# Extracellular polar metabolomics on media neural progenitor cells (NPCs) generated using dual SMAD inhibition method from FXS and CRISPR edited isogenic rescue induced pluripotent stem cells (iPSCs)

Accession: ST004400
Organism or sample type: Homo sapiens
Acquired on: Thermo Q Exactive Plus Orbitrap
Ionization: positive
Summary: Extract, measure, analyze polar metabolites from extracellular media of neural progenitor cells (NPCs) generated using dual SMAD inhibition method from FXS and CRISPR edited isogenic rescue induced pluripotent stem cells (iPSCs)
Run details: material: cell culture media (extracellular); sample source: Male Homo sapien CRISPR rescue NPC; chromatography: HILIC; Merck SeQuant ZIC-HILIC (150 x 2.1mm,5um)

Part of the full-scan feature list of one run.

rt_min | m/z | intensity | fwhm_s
13.63 | 103.123 | 5.0e4 | 62
13.66 | 142.134 | 5.1e4 | 65
13.66 | 96.958 | 5.0e4 | 32
13.66 | 192.098 | 4.3e4 | 17
13.66 | 277.061 | 4.1e4 | 38
13.66 | 109.101 | 4.0e4 | 6
13.66 | 195.974 | 3.9e4 | 48
13.66 | 207.017 | 3.8e4 | 10
13.66 | 400.244 | 3.7e4 | 13
13.66 | 147.084 | 3.6e4 | 29
13.68 | 105.099 | 6.5e4 | 16
13.68 | 192.102 | 4.9e4 | 40
13.68 | 157.028 | 4.2e4 | 41
13.68 | 163.075 | 4.2e4 | 10
13.68 | 192.138 | 4.1e4 | 19
13.68 | 164.082 | 4.0e4 | 22
13.68 | 148.144 | 3.1e4 | 10
13.68 | 178.035 | 3.0e4 | 12
13.70 | 268.092 | 4.3e4 | 27
13.70 | 137.107 | 4.0e4 | 39
13.73 | 137.984 | 6.7e4 | 152
13.73 | 136.097 | 5.3e4 | 168
13.73 | 122.077 | 4.0e4 | 13
13.73 | 124.112 | 3.4e4 | 12
13.73 | 147.168 | 3.2e4 | 10
13.75 | 184.108 | 5.6e4 | 139
13.78 | 117.139 | 5.3e4 | 35
13.78 | 87.045 | 4.4e4 | 23
13.78 | 269.211 | 4.4e4 | 19
13.78 | 334.961 | 3.9e4 | 17
13.78 | 84.012 | 3.9e4 | 42
13.80 | 118.082 | 8.4e4 | 117
13.80 | 250.093 | 6.2e4 | 41
13.80 | 132.089 | 3.4e4 | 9
13.83 | 162.112 | 1.8e5 | 43
13.83 | 91.054 | 7.5e4 | 7
13.83 | 313.175 | 4.3e4 | 36
13.83 | 198.112 | 3.9e4 | 17
13.83 | 126.128 | 3.0e4 | 7
13.85 | 268.118 | 5.7e4 | 26
13.85 | 162.102 | 3.8e4 | 19
13.85 | 83.015 | 3.6e4 | 25
13.85 | 378.900 | 3.5e4 | 13
13.85 | 122.060 | 3.4e4 | 13
13.87 | 120.972 | 4.6e4 | 12
13.90 | 150.091 | 4.6e4 | 19
13.90 | 140.021 | 3.9e4 | 32
13.90 | 184.097 | 3.7e4 | 27
13.90 | 88.080 | 3.5e4 | 7
13.92 | 126.103 | 2.9e5 | 17
13.92 | 73.077 | 4.7e4 | 10
13.92 | 240.142 | 4.2e4 | 13
13.92 | 316.189 | 4.0e4 | 9
13.95 | 178.134 | 5.9e4 | 97
13.95 | 360.149 | 4.9e4 | 19
13.95 | 233.967 | 4.3e4 | 22
13.95 | 437.925 | 4.2e4 | 33
13.95 | 168.102 | 4.2e4 | 19
13.97 | 182.129 | 5.0e4 | 136
13.97 | 116.118 | 4.6e4 | 123
13.99 | 225.144 | 4.0e4 | 25
14.02 | 278.995 | 6.5e4 | 127
14.02 | 317.934 | 3.9e4 | 20
14.02 | 117.066 | 3.6e4 | 80
14.04 | 104.107 | 5.5e5 | 74
14.04 | 118.083 | 7.4e4 | 58
14.04 | 152.107 | 4.0e4 | 23
14.04 | 175.108 | 3.5e4 | 12
14.07 | 300.977 | 4.3e4 | 25
14.07 | 207.017 | 3.9e4 | 20
14.09 | 145.049 | 5.6e4 | 36
14.09 | 172.169 | 4.2e4 | 35
14.09 | 150.091 | 3.8e4 | 12
14.09 | 170.117 | 3.2e4 | 22
14.11 | 126.103 | 3.0e5 | 10
14.11 | 74.099 | 5.7e4 | 17
14.11 | 255.155 | 5.1e4 | 77
14.11 | 152.082 | 4.9e4 | 134
14.14 | 105.099 | 8.1e4 | 10
14.14 | 123.051 | 6.1e4 | 72
14.14 | 197.128 | 5.3e4 | 71
14.14 | 208.133 | 3.7e4 | 12
14.14 | 293.934 | 3.5e4 | 20
14.14 | 175.086 | 3.4e4 | 23
14.16 | 360.149 | 5.0e4 | 13
14.16 | 216.087 | 4.5e4 | 29
14.16 | 136.056 | 3.8e4 | 10
14.16 | 201.160 | 3.4e4 | 26
14.16 | 73.077 | 3.2e4 | 10
14.19 | 155.982 | 6.9e4 | 155
14.19 | 191.081 | 6.0e4 | 72
14.19 | 96.958 | 4.9e4 | 106
14.19 | 272.185 | 4.1e4 | 16
14.19 | 105.066 | 4.0e4 | 16
14.19 | 198.112 | 3.9e4 | 12
14.21 | 206.067 | 5.0e4 | 122
14.21 | 215.157 | 4.0e4 | 27
14.24 | 127.087 | 5.7e5 | 32
14.24 | 178.072 | 5.0e4 | 45
14.24 | 154.072 | 4.1e4 | 17
14.24 | 245.113 | 3.5e4 | 10
14.28 | 118.091 | 7.4e4 | 23
14.28 | 74.099 | 5.6e4 | 10
14.28 | 206.102 | 5.5e4 | 42
14.28 | 122.086 | 4.3e4 | 55
14.28 | 250.176 | 3.8e4 | 25
14.28 | 378.900 | 3.8e4 | 12
14.28 | 130.134 | 3.5e4 | 14
14.28 | 152.107 | 3.4e4 | 20
14.31 | 259.950 | 5.6e4 | 111
14.31 | 109.101 | 4.5e4 | 62
14.31 | 142.052 | 4.4e4 | 17
14.31 | 100.040 | 3.9e4 | 12
14.31 | 453.902 | 3.3e4 | 16
14.33 | 156.042 | 1.2e5 | 14
14.33 | 115.050 | 4.3e4 | 54
14.33 | 208.165 | 3.8e4 | 9
14.33 | 177.095 | 3.7e4 | 45
14.33 | 225.123 | 3.0e4 | 16
14.36 | 126.103 | 2.8e5 | 14
14.36 | 167.093 | 4.9e4 | 19
14.36 | 148.060 | 4.2e4 | 48
14.36 | 375.013 | 3.9e4 | 26
14.36 | 102.013 | 3.6e4 | 14
14.38 | 105.099 | 8.1e4 | 61
14.38 | 103.087 | 5.7e4 | 142
14.38 | 97.084 | 3.3e4 | 13
14.38 | 182.118 | 2.6e4 | 13
14.40 | 127.087 | 5.7e5 | 14
14.40 | 360.149 | 4.8e4 | 19
14.40 | 313.176 | 4.1e4 | 12
14.40 | 124.112 | 3.5e4 | 20
14.40 | 286.237 | 3.4e4 | 22
14.40 | 105.115 | 2.7e4 | 13
14.43 | 250.051 | 1.1e5 | 14
14.43 | 277.061 | 6.8e4 | 16
14.43 | 212.212 | 5.7e4 | 87
14.43 | 165.070 | 5.0e4 | 68
14.43 | 191.081 | 4.4e4 | 22
14.45 | 81.070 | 3.7e4 | 19
14.45 | 147.055 | 3.2e4 | 14
14.48 | 268.089 | 6.0e4 | 108
14.48 | 168.102 | 5.4e4 | 48
14.48 | 161.071 | 3.9e4 | 26
14.50 | 268.092 | 4.9e4 | 26
14.50 | 75.094 | 4.5e4 | 67
14.50 | 148.087 | 3.9e4 | 10
14.50 | 162.102 | 3.9e4 | 20
14.50 | 178.035 | 3.8e4 | 29
14.50 | 195.088 | 3.4e4 | 16
14.50 | 114.105 | 2.7e4 | 13
14.52 | 126.103 | 2.9e5 | 20
14.52 | 216.087 | 4.6e4 | 13
14.52 | 186.112 | 4.1e4 | 29
14.52 | 103.123 | 4.1e4 | 64
14.52 | 160.116 | 3.5e4 | 19
14.52 | 164.107 | 3.3e4 | 26
14.55 | 268.118 | 5.8e4 | 41
14.55 | 167.154 | 4.2e4 | 109
14.55 | 184.097 | 3.8e4 | 23
14.55 | 113.035 | 3.7e4 | 12
14.57 | 105.106 | 7.7e4 | 26
14.57 | 279.101 | 5.0e4 | 26
14.57 | 140.126 | 4.7e4 | 110
14.57 | 212.105 | 4.1e4 | 10
14.60 | 251.160 | 9.6e4 | 160
14.60 | 133.079 | 4.4e4 | 54
14.60 | 140.997 | 4.1e4 | 17
14.60 | 192.102 | 3.3e4 | 23
14.62 | 91.054 | 9.1e4 | 12
14.62 | 101.116 | 3.9e4 | 32
14.62 | 400.244 | 3.2e4 | 10
14.65 | 127.087 | 5.6e5 | 9
14.65 | 128.107 | 5.2e4 | 111
14.65 | 163.144 | 4.7e4 | 87
14.65 | 85.029 | 4.0e4 | 12
14.65 | 136.056 | 3.3e4 | 16
14.65 | 107.070 | 2.6e4 | 12
14.67 | 215.157 | 4.4e4 | 41
14.69 | 172.169 | 4.0e4 | 13
14.72 | 175.108 | 3.8e4 | 16
14.72 | 142.134 | 3.5e4 | 23
14.72 | 120.972 | 3.2e4 | 19
14.74 | 91.054 | 8.8e4 | 10
14.74 | 74.099 | 6.0e4 | 9
14.74 | 172.112 | 5.0e4 | 48
14.77 | 118.091 | 7.7e4 | 72
14.77 | 123.060 | 5.8e4 | 55
14.77 | 101.060 | 4.8e4 | 100
14.77 | 142.052 | 4.3e4 | 19
14.77 | 122.096 | 4.0e4 | 35
14.77 | 188.129 | 3.3e4 | 13
14.79 | 370.982 | 4.6e4 | 10
14.79 | 316.189 | 3.8e4 | 27
14.79 | 171.138 | 3.7e4 | 16
14.79 | 206.102 | 3.4e4 | 7
14.81 | 145.049 | 4.0e4 | 39
14.84 | 91.054 | 8.6e4 | 10
14.84 | 170.117 | 4.2e4 | 17
14.84 | 216.087 | 4.1e4 | 26
14.84 | 437.925 | 3.7e4 | 22
14.86 | 198.080 | 9.0e4 | 42
14.86 | 122.060 | 4.4e4 | 12
14.86 | 117.139 | 3.4e4 | 20
14.89 | 127.087 | 5.9e5 | 59
14.89 | 150.027 | 4.2e4 | 17
14.89 | 338.908 | 4.0e4 | 9
14.89 | 375.013 | 3.7e4 | 16
14.91 | 208.133 | 4.5e4 | 20
14.91 | 177.095 | 4.4e4 | 30
14.91 | 194.093 | 4.2e4 | 56
14.91 | 352.971 | 4.2e4 | 23
14.91 | 105.045 | 4.0e4 | 43
14.91 | 178.086 | 4.0e4 | 17
14.91 | 107.070 | 3.8e4 | 13
14.91 | 148.087 | 3.5e4 | 14
14.96 | 188.139 | 4.6e4 | 55
14.96 | 370.981 | 4.1e4 | 19
14.96 | 201.160 | 3.6e4 | 9
14.98 | 194.129 | 7.5e4 | 51
14.98 | 250.093 | 6.6e4 | 55
14.98 | 209.092 | 4.5e4 | 33
14.98 | 475.884 | 4.1e4 | 61
14.98 | 160.116 | 4.0e4 | 20
14.98 | 234.185 | 3.0e4 | 14
15.01 | 268.117 | 5.9e4 | 52
15.01 | 100.040 | 5.9e4 | 27
15.01 | 83.086 | 5.0e4 | 75
15.01 | 87.044 | 5.0e4 | 78
15.01 | 223.154 | 4.2e4 | 12
15.01 | 208.165 | 4.0e4 | 30
15.01 | 203.006 | 3.8e4 | 9
15.03 | 154.123 | 4.0e4 | 32
15.03 | 147.149 | 3.7e4 | 17
15.05 | 233.914 | 6.2e4 | 55
15.05 | 248.112 | 4.5e4 | 29
15.05 | 71.069 | 3.6e4 | 23
15.05 | 399.013 | 3.4e4 | 10
15.08 | 91.054 | 9.8e4 | 13
15.08 | 212.105 | 4.5e4 | 23
15.08 | 115.050 | 4.0e4 | 32
15.08 | 175.090 | 3.2e4 | 12
15.10 | 210.133 | 4.6e4 | 17
15.10 | 140.997 | 4.3e4 | 16
15.10 | 176.122 | 4.0e4 | 26
15.10 | 165.070 | 4.0e4 | 16
15.10 | 89.055 | 3.9e4 | 19
15.10 | 73.077 | 3.5e4 | 12
15.10 | 400.244 | 3.3e4 | 13
15.13 | 208.133 | 4.0e4 | 20
15.13 | 147.084 | 3.5e4 | 12
15.13 | 71.061 | 3.0e4 | 13
15.15 | 186.076 | 5.4e4 | 117
15.15 | 197.128 | 5.1e4 | 55
15.15 | 186.112 | 4.0e4 | 29
15.15 | 221.074 | 3.4e4 | 13
15.18 | 279.101 | 4.1e4 | 9
15.18 | 147.055 | 3.9e4 | 13
15.20 | 136.067 | 4.3e4 | 19
15.20 | 161.071 | 4.1e4 | 36
15.22 | 118.083 | 6.4e4 | 27
15.22 | 150.055 | 4.9e4 | 52
15.22 | 191.081 | 4.7e4 | 25
15.22 | 140.126 | 4.6e4 | 16
15.22 | 109.101 | 4.4e4 | 51
15.25 | 164.107 | 3.5e4 | 12
15.25 | 142.134 | 3.3e4 | 10
15.27 | 152.107 | 4.2e4 | 17
15.27 | 231.181 | 4.1e4 | 43
15.30 | 175.108 | 3.1e4 | 14
15.32 | 91.054 | 9.1e4 | 19
15.32 | 180.138 | 4.7e4 | 23
15.32 | 124.112 | 3.9e4 | 13
15.32 | 107.071 | 3.8e4 | 20
15.32 | 73.077 | 3.2e4 | 7
15.34 | 103.956 | 5.7e4 | 85
15.34 | 100.040 | 4.8e4 | 13
15.34 | 172.169 | 4.5e4 | 26
15.34 | 163.144 | 4.1e4 | 32
15.34 | 215.158 | 3.7e4 | 7
15.37 | 248.113 | 5.6e4 | 69
15.37 | 120.081 | 4.5e4 | 35
15.37 | 142.052 | 3.6e4 | 25
15.37 | 208.165 | 3.4e4 | 22
15.39 | 148.087 | 5.0e4 | 33
15.39 | 165.070 | 4.3e4 | 7
15.39 | 255.155 | 3.7e4 | 27
15.42 | 110.073 | 4.1e4 | 30
15.42 | 198.076 | 3.8e4 | 16
15.42 | 125.060 | 3.8e4 | 32
15.44 | 123.051 | 6.7e4 | 95
15.44 | 235.913 | 5.1e4 | 59
15.44 | 241.179 | 3.2e4 | 23
15.46 | 149.013 | 6.1e4 | 94
15.46 | 147.084 | 4.8e4 | 16
15.46 | 147.984 | 4.7e4 | 62
15.49 | 91.054 | 1.1e5 | 12
15.51 | 71.069 | 4.8e4 | 29
15.51 | 137.107 | 4.4e4 | 46
15.51 | 117.066 | 3.9e4 | 12
15.51 | 180.113 | 2.9e4 | 14
15.54 | 365.206 | 4.5e4 | 9
15.54 | 198.112 | 4.3e4 | 27
15.54 | 122.077 | 4.2e4 | 10
15.54 | 126.128 | 3.9e4 | 14
15.54 | 136.056 | 3.9e4 | 29
15.56 | 475.884 | 4.5e4 | 16
15.56 | 121.076 | 3.8e4 | 32
15.56 | 400.243 | 3.4e4 | 20
15.59 | 178.035 | 4.5e4 | 43
15.59 | 97.084 | 4.4e4 | 23
15.59 | 277.061 | 3.5e4 | 9
15.59 | 124.112 | 2.9e4 | 9
15.61 | 399.013 | 4.5e4 | 59
15.61 | 180.066 | 3.7e4 | 14
15.63 | 146.137 | 3.5e4 | 10
15.63 | 177.095 | 3.5e4 | 25
15.66 | 312.944 | 3.8e4 | 25
15.66 | 192.102 | 3.6e4 | 6
15.66 | 195.088 | 3.5e4 | 7
15.68 | 175.108 | 4.1e4 | 7
15.68 | 152.107 | 3.8e4 | 30
15.71 | 91.054 | 1.0e5 | 13
15.71 | 316.190 | 5.1e4 | 64
15.71 | 178.086 | 4.1e4 | 32
15.73 | 88.073 | 7.5e4 | 27
15.73 | 174.149 | 4.1e4 | 16
15.73 | 149.096 | 4.0e4 | 29
15.73 | 188.139 | 3.4e4 | 12
15.73 | 245.113 | 3.0e4 | 7
15.75 | 250.994 | 4.0e4 | 43
15.75 | 212.105 | 3.9e4 | 10
15.78 | 127.087 | 5.7e5 | 12
15.78 | 74.099 | 5.3e4 | 13
15.78 | 133.079 | 4.3e4 | 32
15.78 | 240.142 | 4.0e4 | 16
15.78 | 122.086 | 4.0e4 | 13
15.78 | 213.094 | 3.7e4 | 14
15.78 | 154.072 | 3.5e4 | 20
15.80 | 145.049 | 6.2e4 | 74
15.80 | 471.912 | 4.2e4 | 17
15.80 | 205.086 | 4.0e4 | 14
15.83 | 161.071 | 4.7e4 | 27
15.85 | 150.027 | 4.0e4 | 16
15.85 | 148.087 | 4.0e4 | 25
15.85 | 170.117 | 3.7e4 | 19
15.85 | 165.070 | 2.7e4 | 9
15.87 | 118.091 | 7.0e4 | 33
15.87 | 105.045 | 4.8e4 | 30
15.87 | 133.134 | 3.7e4 | 20
15.87 | 120.081 | 3.4e4 | 7
15.87 | 167.093 | 3.4e4 | 12
15.90 | 119.086 | 1.2e5 | 304
15.90 | 74.095 | 5.7e4 | 17
15.90 | 189.160 | 4.9e4 | 35
15.90 | 178.134 | 4.0e4 | 19
15.90 | 153.091 | 3.1e4 | 9
15.92 | 122.060 | 4.7e4 | 22
15.92 | 137.984 | 3.8e4 | 17
15.95 | 91.055 | 9.6e4 | 13
15.95 | 88.079 | 7.3e4 | 13
15.95 | 194.129 | 6.5e4 | 22
15.95 | 241.179 | 3.0e4 | 23
15.97 | 122.097 | 4.3e4 | 25
15.97 | 122.086 | 3.7e4 | 17
15.97 | 200.237 | 3.1e4 | 14
16.00 | 147.084 | 3.5e4 | 16
16.00 | 208.097 | 3.1e4 | 10
16.02 | 160.062 | 3.4e4 | 13
16.04 | 393.935 | 5.0e4 | 100
16.04 | 115.050 | 4.4e4 | 23
16.04 | 193.122 | 3.0e4 | 10
16.07 | 91.055 | 1.0e5 | 14
16.07 | 188.129 | 4.3e4 | 12
16.07 | 84.012 | 4.1e4 | 13
16.07 | 136.056 | 4.1e4 | 32
16.07 | 142.134 | 4.1e4 | 14
16.09 | 127.087 | 5.6e5 | 27
16.09 | 117.066 | 4.5e4 | 33
16.12 | 230.140 | 4.1e4 | 17
16.12 | 212.105 | 4.1e4 | 14
16.12 | 178.086 | 3.6e4 | 10
16.12 | 121.076 | 3.6e4 | 9
16.14 | 203.102 | 3.5e4 | 10
16.16 | 313.175 | 5.0e4 | 91
16.16 | 163.029 | 3.8e4 | 25
16.19 | 268.092 | 4.8e4 | 72
16.19 | 174.149 | 3.4e4 | 6
16.21 | 170.117 | 3.9e4 | 17
16.21 | 231.181 | 3.8e4 | 10
16.21 | 165.070 | 3.5e4 | 12
16.24 | 122.060 | 4.2e4 | 12
16.24 | 352.921 | 4.1e4 | 19
16.26 | 137.984 | 4.8e4 | 10
16.26 | 175.108 | 3.6e4 | 13
16.28 | 113.060 | 3.2e4 | 22
16.31 | 133.079 | 4.4e4 | 12
16.31 | 213.094 | 3.8e4 | 26
16.33 | 100.040 | 4.4e4 | 46
16.38 | 240.142 | 3.8e4 | 25
16.41 | 74.099 | 6.8e4 | 17
